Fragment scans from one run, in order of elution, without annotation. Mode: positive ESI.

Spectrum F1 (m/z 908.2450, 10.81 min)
large (20-100%): 223.046, 299.050, 355.061, 356.061, 359.019, 371.092, 429.082. small (0-20%): 225.028, 281.037, 284.996, 297.070, 300.050, 301.047, 341.009, 357.060, 360.020, 361.018, 372.094, 373.087, 430.083, 431.081, 445.115.

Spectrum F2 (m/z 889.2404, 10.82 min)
large (20-100%): 149.019, 221.066, 225.025, 239.078, 299.050, 341.005, 355.060, 356.061, 359.020, 360.021, 429.084, 430.083. small (0-20%): 147.040, 167.032, 240.079, 281.038, 284.996, 300.051, 357.059, 361.017, 415.032, 431.081.

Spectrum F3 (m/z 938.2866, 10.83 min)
large (20-100%): 237.063, 299.050, 355.061, 356.062, 359.019, 371.093, 429.083. small (0-20%): 223.046, 238.063, 239.076, 281.038, 284.996, 297.071, 300.050, 341.008, 357.059, 360.021, 372.093, 373.086, 430.084, 431.082, 445.115.

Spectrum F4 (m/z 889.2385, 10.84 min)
large (20-100%): 149.019, 221.067, 225.025, 239.078, 284.996, 299.049, 341.008, 355.061, 356.061, 357.059, 359.019, 360.021, 429.084, 430.083. small (0-20%): 167.032, 240.079, 281.038, 300.049, 361.018, 415.031, 418.989, 431.083.

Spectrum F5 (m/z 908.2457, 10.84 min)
large (20-100%): 223.046, 299.048, 355.061, 356.061, 359.019, 371.094, 429.083, 839.495. small (0-20%): 225.025, 281.039, 284.995, 297.069, 300.048, 301.048, 341.007, 357.057, 360.024, 372.090, 373.091, 430.084, 445.116, 840.499.

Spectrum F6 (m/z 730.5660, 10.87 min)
large (20-100%): 641.473, 730.564. small (0-20%): 144.076, 236.134, 446.345, 468.332, 472.360, 474.373, 496.367, 498.369, 499.373, 500.401, 625.482, 626.483, 642.478, 654.518, 662.441, 665.442, 669.464, 686.438, 727.469, 728.547.

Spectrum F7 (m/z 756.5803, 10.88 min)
large (20-100%): 756.580. small (0-20%): 100.080, 184.051, 236.133, 446.342, 454.341, 472.358, 473.332, 496.358, 520.361, 621.414, 622.418, 650.485, 651.496, 667.500, 688.463, 701.448, 736.609, 737.619, 753.609, 754.556, 754.614.

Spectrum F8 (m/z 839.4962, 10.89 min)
large (20-100%): 583.252, 839.497. small (0-20%): 270.978, 301.197, 329.017, 359.023, 361.023, 581.230, 584.253, 585.250, 586.264, 615.495, 688.512, 717.455, 770.481, 835.619, 835.669, 836.543, 836.618, 837.481, 837.599, 837.630.

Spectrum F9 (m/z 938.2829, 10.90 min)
large (20-100%): 223.044, 237.062, 238.064, 299.050, 355.062, 356.060, 357.061, 359.018, 371.090, 429.082, 445.110. small (0-20%): 167.033, 239.071, 266.985, 284.993, 300.049, 360.021, 372.093, 373.092, 430.083, 431.087, 503.101.

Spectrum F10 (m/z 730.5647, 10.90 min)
large (20-100%): 730.563. small (0-20%): 236.132, 237.064, 237.133, 413.262, 428.327, 446.339, 472.363, 474.377, 498.375, 500.389, 522.383, 625.482, 626.484, 641.473, 642.480, 643.480, 654.516, 665.445, 666.455, 686.441, 728.543.

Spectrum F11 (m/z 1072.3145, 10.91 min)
large (20-100%): 299.049, 355.060, 356.061, 359.019, 371.092, 429.083. small (0-20%): 223.045, 239.078, 281.036, 284.996, 297.068, 300.051, 341.009, 357.059, 360.021, 361.018, 372.093, 373.089, 430.084, 431.080, 445.113, 446.114.

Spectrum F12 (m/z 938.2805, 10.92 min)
large (20-100%): 237.062, 299.048, 355.060, 356.062, 359.021, 371.093, 429.082, 431.081. small (0-20%): 167.032, 207.012, 239.078, 281.042, 284.993, 300.049, 301.041, 357.055, 360.018, 372.097, 373.085, 430.081, 432.075, 866.511.

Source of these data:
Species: Rivulariaceae (cyanobacteria)
Instrument: maXis
Preparation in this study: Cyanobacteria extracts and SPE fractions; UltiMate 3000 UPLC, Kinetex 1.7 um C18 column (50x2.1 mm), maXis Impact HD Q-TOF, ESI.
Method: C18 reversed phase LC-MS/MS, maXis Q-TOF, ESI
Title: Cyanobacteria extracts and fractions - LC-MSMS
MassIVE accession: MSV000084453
